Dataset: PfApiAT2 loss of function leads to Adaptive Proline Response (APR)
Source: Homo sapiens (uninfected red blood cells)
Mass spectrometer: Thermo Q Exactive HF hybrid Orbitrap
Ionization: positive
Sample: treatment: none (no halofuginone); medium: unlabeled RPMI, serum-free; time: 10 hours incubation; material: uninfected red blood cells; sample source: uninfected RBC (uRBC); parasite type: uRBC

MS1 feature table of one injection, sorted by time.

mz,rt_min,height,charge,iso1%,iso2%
243.210,1.80,2.4e6,1,21,-
223.988,1.80,2.3e6,-,-,-
147.117,1.80,1.9e6,1,13,-
175.148,1.80,1.8e6,1,15,-
395.366,1.80,1.7e6,1,37,-
149.132,1.80,1.6e6,1,11,-
219.210,1.80,1.4e6,-,-,-
385.345,1.80,1.4e6,1,32,-
203.179,1.80,1.2e6,1,17,-
381.350,1.80,9.7e5,1,27,-
259.241,1.80,8.5e5,1,22,-
233.226,1.80,8.3e5,1,23,-
205.195,1.80,7.7e5,1,21,-
313.288,1.80,7.0e5,1,26,-
444.383,1.80,6.8e5,-,-,-
182.962,1.80,6.8e5,-,-,-
229.194,1.80,6.7e5,-,-,-
217.195,1.80,6.4e5,-,-,-
287.272,1.80,6.1e5,1,26,-
123.117,1.80,5.7e5,-,-,-
163.148,1.80,5.6e5,-,-,-
285.257,1.80,5.5e5,1,27,-
271.241,1.80,4.8e5,1,31,-
245.226,1.80,4.6e5,-,-,-
387.361,1.80,4.2e5,-,-,-
179.179,1.80,4.1e5,-,-,-
227.033,1.80,3.3e5,-,-,-
92.587,1.80,3.2e5,-,-,-
201.163,1.80,3.1e5,-,-,-
137.132,1.80,2.8e5,-,-,-
202.038,1.80,2.5e5,-,-,-
370.163,1.80,2.4e5,-,-,-
135.117,1.81,1.9e6,1,12,-
265.003,1.81,1.9e6,-,-,-
383.330,1.81,1.6e6,-,-,-
616.175,1.81,1.6e6,1,49,15
121.101,1.81,1.5e6,-,-,-
367.335,1.81,1.3e6,1,28,-
257.226,1.81,1.2e6,1,28,-
569.315,1.81,1.1e6,1,39,12
200.972,1.81,1.1e6,-,-,-
359.159,1.81,1.0e6,1,22,-
625.177,1.81,9.5e5,1,32,60
92.336,1.81,9.4e5,-,-,-
109.101,1.81,8.8e5,-,-,-
247.241,1.81,5.9e5,1,19,-
273.257,1.81,5.6e5,1,27,-
95.086,1.81,5.5e5,-,-,-
193.195,1.81,3.7e5,-,-,-
650.517,1.81,3.7e5,1,67,-
215.179,1.81,3.5e5,-,-,-
177.163,1.81,3.2e5,-,-,-
648.500,1.81,2.5e5,1,49,-
111.117,1.81,2.4e5,-,-,-
231.210,1.81,2.3e5,-,-,-
368.548,1.81,2.2e5,-,-,-
207.210,1.81,2.2e5,-,-,-
661.155,1.81,1.3e6,1,41,12
189.163,1.81,9.8e5,1,22,-
81.070,1.81,7.4e5,-,-,-
133.101,1.81,4.7e5,-,-,-
181.949,1.81,4.4e5,-,-,-
625.228,1.81,4.2e5,-,-,-
165.163,1.81,4.0e5,-,-,-
629.173,1.81,3.7e5,-,-,-
619.330,1.81,3.1e5,-,-,-
641.223,1.81,3.0e5,1,40,-
683.136,1.81,2.9e5,-,-,-
446.206,1.81,2.8e5,-,-,-
191.179,1.81,2.5e5,-,-,-
303.231,1.81,2.5e5,-,-,-
451.171,1.81,2.5e5,-,-,-
411.361,1.81,2.4e5,-,-,-
624.169,1.81,2.3e5,-,-,-
624.500,1.82,6.1e5,1,44,-
502.243,1.82,4.4e5,1,37,-
646.484,1.82,2.9e5,1,67,-
449.348,1.82,2.9e5,-,-,-
220.214,1.82,2.3e5,-,-,-
376.258,1.82,2.6e6,1,19,-
398.241,1.82,1.2e6,1,27,-
660.147,1.82,4.3e5,-,-,-
622.484,1.82,3.9e5,-,-,-
435.346,1.82,3.7e5,-,-,-
224.988,1.82,3.3e5,-,-,-
381.314,1.82,3.3e5,1,32,-
429.190,1.82,3.2e5,-,-,-
395.314,1.82,3.1e5,-,-,-
427.356,1.82,2.6e5,-,-,-
625.318,1.82,2.5e5,-,-,-
393.285,1.83,2.8e6,1,26,4
409.330,1.83,1.2e6,1,29,-
399.324,1.83,5.2e5,-,-,-
384.333,1.83,5.1e5,-,-,-
528.153,1.83,3.1e5,-,-,-
431.313,1.83,2.8e5,-,-,-
294.951,1.83,2.7e5,-,-,-
403.357,1.83,2.3e5,-,-,-
193.049,1.83,3.2e5,-,-,-
454.388,1.83,2.5e5,-,-,-
620.362,1.83,2.2e5,-,-,-
449.148,1.84,1.2e6,1,22,-
457.328,1.84,6.6e5,1,47,-
327.133,1.84,6.5e5,-,-,-
522.238,1.84,3.0e5,-,-,-
343.164,1.84,2.3e5,-,-,-
417.335,1.84,1.6e6,1,35,-
311.138,1.84,3.6e5,-,-,-
157.049,1.84,3.1e5,-,-,-
698.642,1.84,2.2e5,-,-,-
438.157,1.84,7.5e5,1,25,38
277.127,1.84,7.3e5,-,-,-
203.091,1.84,4.2e5,-,-,-
434.207,1.84,3.0e5,-,-,-
299.138,1.85,1.2e6,1,19,-
672.628,1.85,1.1e6,1,48,-
614.549,1.85,7.5e5,1,41,13
676.657,1.85,5.2e5,1,43,-
550.269,1.85,3.5e5,1,29,-
494.228,1.85,3.0e5,-,-,-
484.183,1.85,2.8e5,-,-,-
672.273,1.85,2.6e5,-,-,-
476.217,1.85,2.6e5,1,44,-
662.643,1.85,2.3e5,1,60,-
436.377,1.85,2.3e5,-,-,-
696.624,1.85,2.3e5,-,-,-
674.642,1.85,1.5e6,1,47,-
656.632,1.85,9.5e5,1,54,-
345.144,1.85,9.0e5,1,23,-
596.539,1.85,5.7e5,-,-,-
432.191,1.86,2.1e6,-,-,-
72.068,1.86,7.2e5,-,-,-
418.175,1.86,4.0e5,-,-,-
72.067,1.86,2.5e5,-,-,-
329.149,1.86,2.8e6,1,19,-
343.128,1.86,8.3e5,-,-,-
654.617,1.86,8.0e5,1,42,-
634.612,1.86,7.7e5,1,44,-
70.067,1.86,5.7e5,-,-,-
280.115,1.86,5.6e5,-,-,-
671.270,1.86,5.2e5,-,-,-
655.239,1.86,3.8e5,1,54,-
419.180,1.86,3.5e5,-,-,-
72.180,1.86,3.0e5,-,-,-
70.179,1.86,2.2e5,-,-,-
644.596,1.87,2.3e6,1,49,-
670.609,1.87,1.9e6,1,46,-
655.274,1.87,1.2e6,1,43,-
71.845,1.87,8.8e5,-,-,-
71.956,1.87,3.6e5,-,-,-
71.843,1.87,3.2e5,-,-,-
597.543,1.87,2.7e5,-,-,-
369.181,1.87,2.5e5,-,-,-
668.594,1.87,2.5e6,1,53,-
626.586,1.87,1.8e6,1,46,-
657.254,1.87,1.7e6,-,-,-
581.239,1.87,1.2e6,1,37,-
625.264,1.87,1.0e6,1,37,9
405.165,1.87,7.6e5,1,30,-
616.601,1.87,7.1e5,1,39,-
387.154,1.87,4.0e5,1,25,-
673.249,1.87,3.4e5,1,31,-
632.596,1.87,2.6e5,1,51,-
647.246,1.87,2.4e5,-,-,-
687.299,1.87,2.2e5,-,-,-
602.586,1.88,2.5e6,1,46,12
211.109,1.88,1.3e6,1,9,-
155.046,1.88,5.4e5,-,-,-
642.578,1.88,4.1e5,1,55,-
684.567,1.88,2.9e5,1,39,-
98.984,1.88,7.0e5,-,-,-
614.585,1.88,2.5e5,1,43,-
470.168,1.88,2.2e5,-,-,-
618.581,1.88,1.0e6,1,43,-
600.571,1.88,7.4e5,1,42,-
448.186,1.88,7.4e5,1,27,-
658.257,1.88,6.0e5,1,58,22
433.194,1.88,5.5e5,-,-,-
666.578,1.88,3.9e5,1,45,-
403.149,1.88,2.5e5,-,-,-
455.176,1.88,2.2e5,-,-,-
508.207,1.89,2.3e6,1,25,-
178.086,1.89,2.2e6,1,13,-
663.241,1.89,1.4e6,-,-,-
210.112,1.89,1.1e6,-,-,-
496.243,1.89,9.4e5,1,29,-
592.565,1.89,3.1e5,1,46,-
634.234,1.89,3.0e5,-,-,-
657.287,1.89,2.9e5,1,50,-
574.555,1.89,2.8e5,1,41,-
480.212,1.89,2.3e5,-,-,-
631.238,1.90,2.3e5,1,38,-
510.223,1.90,1.1e6,1,31,-
402.344,1.90,1.1e6,-,-,-
301.117,1.90,5.6e5,-,-,-
664.244,1.90,4.9e5,-,-,-
297.123,1.90,4.8e5,1,21,-
391.149,1.90,4.1e5,-,-,-
281.128,1.90,3.7e5,-,-,-
313.154,1.90,2.7e5,-,-,-
71.250,1.90,2.3e5,-,-,-
611.248,1.91,2.6e6,1,43,-
546.524,1.91,5.9e5,1,40,-
548.540,1.91,4.7e5,1,44,-
373.138,1.91,4.6e5,-,-,-
325.117,1.91,1.3e6,1,21,-
564.534,1.91,6.0e5,1,39,-
566.549,1.91,5.4e5,1,44,-
546.200,1.91,3.1e5,-,-,-
633.230,1.92,6.5e5,-,-,-
375.154,1.92,1.7e6,-,-,-
560.500,1.92,9.5e5,1,41,-
146.060,1.92,8.1e5,-,-,-
357.143,1.92,6.8e5,1,21,-
389.170,1.92,5.8e5,1,19,-
556.440,1.92,5.3e5,1,34,-
484.163,1.92,5.3e5,1,36,-
518.492,1.92,4.7e5,1,30,-
493.217,1.92,4.5e5,-,-,-
242.102,1.92,3.8e5,-,-,-
476.192,1.92,3.8e5,-,-,-
347.159,1.92,3.2e5,-,-,-
289.273,1.92,3.1e5,-,-,-
254.102,1.92,2.5e5,-,-,-
273.123,1.93,4.7e5,1,26,-
267.112,1.93,4.1e5,-,-,-
488.300,1.93,3.9e5,-,-,-
536.502,1.93,3.7e5,1,53,-
104.107,1.93,3.5e5,-,-,-
279.122,1.93,3.3e5,-,-,-
107.070,1.93,2.8e5,-,-,-
368.388,1.93,2.5e5,-,-,-
107.086,1.93,1.1e6,-,-,-
473.264,1.93,4.5e5,-,-,-
170.081,1.93,3.6e5,-,-,-
492.212,1.93,2.4e5,-,-,-
366.372,1.93,2.7e6,1,30,-
397.200,1.93,2.1e6,1,28,-
295.117,1.93,2.0e6,1,17,-
133.065,1.93,8.8e5,-,-,-
399.250,1.93,5.8e5,1,31,-
129.055,1.93,3.7e5,-,-,-
703.705,1.93,3.2e5,-,-,-
147.065,1.94,5.5e5,-,-,-
277.106,1.94,3.0e5,-,-,-
459.248,1.94,2.8e5,-,-,-
164.107,1.95,1.5e6,1,13,-
474.258,1.95,7.0e5,1,34,-
103.801,1.95,5.1e5,-,-,-
315.170,1.95,3.5e5,-,-,-
376.158,1.95,3.4e5,-,-,-
492.476,1.95,2.8e5,-,-,-
352.356,1.95,2.3e5,-,-,-
510.487,1.95,2.2e5,-,-,-
704.708,1.95,2.2e5,-,-,-
340.356,1.95,2.6e6,1,22,-
275.257,1.95,3.7e5,-,-,-
254.211,1.95,3.5e5,-,-,-
214.085,1.95,3.4e5,-,-,-
303.304,1.95,2.6e5,-,-,-
321.314,1.96,2.3e6,1,21,-
84.584,1.96,6.5e5,-,-,-
191.143,1.96,5.2e5,-,-,-
136.021,1.96,3.0e5,-,-,-
75.074,1.96,5.9e5,-,-,-
409.311,1.96,2.4e5,-,-,-
409.174,1.97,9.7e5,1,27,-
75.185,1.97,2.6e5,-,-,-
75.073,1.97,2.4e5,-,-,-
209.153,1.97,9.1e5,1,18,-
408.307,1.97,4.6e5,-,-,-
358.307,1.97,3.6e5,-,-,-
724.525,1.97,2.7e5,1,50,-
120.056,1.97,8.6e5,-,-,-
208.169,1.97,8.2e5,1,17,-
673.658,1.97,7.0e5,1,56,-
211.169,1.97,5.7e5,-,-,-
173.132,1.97,4.0e5,-,-,-
312.325,1.98,8.0e5,1,22,-
193.158,1.98,5.4e5,-,-,-
245.174,1.98,4.0e5,-,-,-
181.158,1.98,3.5e5,-,-,-
114.092,1.98,3.1e5,-,-,-
324.325,1.98,3.1e5,-,-,-
600.467,1.98,2.3e5,-,-,-
478.196,1.98,1.3e6,1,34,-
542.249,1.98,1.1e6,1,37,-
237.184,1.98,3.3e5,-,-,-
356.278,1.98,2.7e5,-,-,-
170.154,1.98,2.4e5,-,-,-
247.226,1.99,4.4e5,-,-,-
647.643,1.99,3.4e5,-,-,-
331.164,1.99,2.6e5,-,-,-
271.107,1.99,1.2e6,1,16,-
380.351,1.99,2.4e5,-,-,-
376.297,1.99,2.4e5,-,-,-
419.144,2.00,3.8e5,-,-,-
99.044,2.00,3.0e5,-,-,-
547.519,2.00,2.3e5,1,50,-
192.138,2.01,1.1e6,1,16,-
284.294,2.01,2.2e6,1,20,-
282.278,2.01,1.7e6,1,18,-
448.186,2.01,8.9e5,1,23,-
376.318,2.01,7.3e5,-,-,-
133.065,2.01,5.5e5,-,-,-
451.172,2.01,3.9e5,-,-,-
269.174,2.01,2.2e5,-,-,-
446.216,2.01,2.6e6,1,24,-
256.117,2.01,2.6e6,1,13,-
224.091,2.01,2.4e6,1,14,-
329.149,2.01,1.9e6,1,27,-
297.132,2.01,1.7e6,1,20,-
287.138,2.01,1.1e6,1,21,-
374.302,2.01,8.8e5,1,27,-
595.254,2.01,6.5e5,1,36,-
364.341,2.01,4.0e5,-,-,-
399.394,2.01,4.0e5,-,-,-
390.312,2.01,3.9e5,-,-,-
113.060,2.01,3.7e5,-,-,-
347.315,2.01,3.6e5,-,-,-
453.187,2.01,2.3e5,-,-,-
263.236,2.01,2.2e5,-,-,-
157.086,2.01,2.2e5,-,-,-
280.263,2.02,1.6e6,1,21,-
152.070,2.02,1.0e6,-,-,-
212.201,2.02,7.3e5,-,-,-
359.159,2.02,7.2e5,1,24,-
327.133,2.02,5.5e5,1,24,-
350.326,2.02,4.7e5,1,22,-
333.299,2.02,4.3e5,-,-,-
474.247,2.02,4.1e5,-,-,-
301.154,2.02,3.3e5,-,-,-
565.565,2.02,2.9e5,1,59,-
395.363,2.02,2.8e5,-,-,-
102.128,2.02,2.5e5,-,-,-
336.201,2.02,2.5e5,-,-,-
687.264,2.02,2.3e5,-,-,-
184.097,2.02,6.8e5,-,-,-
346.147,2.02,4.6e5,-,-,-
228.232,2.03,4.5e5,-,-,-
361.175,2.03,1.8e6,1,21,-
249.205,2.03,1.2e6,1,17,-
368.315,2.03,8.6e5,1,26,-
496.243,2.03,3.4e5,-,-,-
345.143,2.04,2.4e6,-,-,-
256.263,2.04,1.9e6,1,20,-
445.185,2.04,1.7e6,1,28,-
319.283,2.04,1.6e6,1,17,-
627.244,2.04,1.2e6,1,38,-
462.213,2.04,1.1e6,1,29,18
169.086,2.04,8.1e5,-,-,-
285.123,2.04,7.4e5,-,-,-
343.164,2.04,6.7e5,1,20,-
403.149,2.04,5.8e5,-,-,-
180.065,2.04,5.7e5,-,-,-
537.535,2.04,4.4e5,-,-,-
308.258,2.04,4.3e5,-,-,-
173.153,2.04,3.3e5,-,-,-
278.247,2.04,3.1e5,-,-,-
100.076,2.04,3.0e5,-,-,-
151.096,2.04,2.9e5,-,-,-
335.294,2.04,2.8e5,-,-,-
364.356,2.04,2.7e5,-,-,-
414.320,2.04,2.6e5,-,-,-
171.101,2.04,2.5e5,-,-,-
253.143,2.04,2.4e5,-,-,-
307.247,2.04,1.3e6,1,16,-
371.123,2.04,1.1e6,1,24,-
326.304,2.04,4.3e5,-,-,-
421.160,2.04,3.8e5,-,-,-
227.127,2.04,3.3e5,-,-,-
324.274,2.04,3.2e5,-,-,-
703.295,2.04,3.2e5,-,-,-
393.165,2.04,3.0e5,-,-,-
253.179,2.04,2.8e5,-,-,-
464.430,2.04,2.7e5,-,-,-
400.305,2.05,1.0e6,1,21,-
366.299,2.05,9.3e5,1,22,-
394.352,2.05,6.7e5,-,-,-
348.289,2.05,4.7e5,-,-,-
139.075,2.05,4.4e5,-,-,-
659.269,2.05,3.9e5,-,-,-
324.289,2.05,3.5e5,-,-,-
308.279,2.05,3.0e5,-,-,-
157.122,2.05,2.9e5,-,-,-
689.279,2.05,2.7e5,1,47,-
283.153,2.05,2.7e5,-,-,-
382.315,2.05,2.7e5,-,-,-
199.133,2.05,2.4e5,-,-,-
383.278,2.05,2.3e5,-,-,-
166.086,2.05,2.7e6,1,9,-
183.101,2.05,8.6e5,-,-,-
319.298,2.05,6.3e5,-,-,-
233.174,2.05,5.5e5,-,-,-
377.325,2.05,4.1e5,-,-,-
235.169,2.05,2.7e5,-,-,-
629.259,2.05,2.5e5,-,-,-
233.153,2.05,2.4e5,-,-,-
125.060,2.05,2.2e5,-,-,-
631.275,2.06,2.2e6,1,38,11
